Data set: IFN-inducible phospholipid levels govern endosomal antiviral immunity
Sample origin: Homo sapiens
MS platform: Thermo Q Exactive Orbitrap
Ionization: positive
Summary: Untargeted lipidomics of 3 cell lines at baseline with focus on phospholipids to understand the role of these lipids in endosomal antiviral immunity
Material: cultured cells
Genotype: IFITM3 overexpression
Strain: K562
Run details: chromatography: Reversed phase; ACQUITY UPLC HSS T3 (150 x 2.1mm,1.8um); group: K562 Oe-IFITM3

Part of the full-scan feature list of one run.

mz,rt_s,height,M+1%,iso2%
496.9005,525,1.0e4,-,-
218.0456,525,9.4e3,-,-
902.5754,525,9.0e3,-,-
132.1218,525,8.7e3,-,-
129.1105,525,7.9e3,-,-
222.0400,525,7.8e3,-,-
312.3261,526,7.5e4,-,-
263.1706,526,1.5e4,-,-
249.2430,526,1.3e4,-,-
466.9107,527,1.4e4,-,-
197.1939,527,9.6e3,-,-
136.7096,528,7.5e4,-,-
697.6580,528,7.4e4,50,-
376.2975,528,6.3e4,33,-
436.3096,528,4.8e4,-,-
455.2802,528,4.8e4,22,-
279.1481,528,3.0e4,-,-
303.3048,528,2.4e4,-,-
135.9415,528,1.8e4,-,-
344.3500,528,1.6e4,-,-
282.2789,528,1.6e4,-,-
268.2633,528,1.3e4,-,-
142.9913,528,9.1e3,-,-
304.9001,528,8.7e3,-,-
225.1486,528,7.7e3,-,-
445.3015,529,3.0e4,-,-
506.4208,529,2.7e4,-,-
398.3739,529,2.4e4,-,-
454.2824,529,2.4e4,-,-
520.4365,529,2.0e4,-,-
496.3420,529,1.8e4,-,-
254.2478,529,1.3e4,-,-
260.0809,529,1.1e4,-,-
478.3891,529,1.1e4,-,-
388.2537,529,9.3e3,-,-
158.0121,530,1.8e4,-,-
478.3721,530,1.6e4,-,-
439.2844,530,1.0e4,-,-
163.0754,530,9.8e3,-,-
132.1808,530,9.8e3,-,-
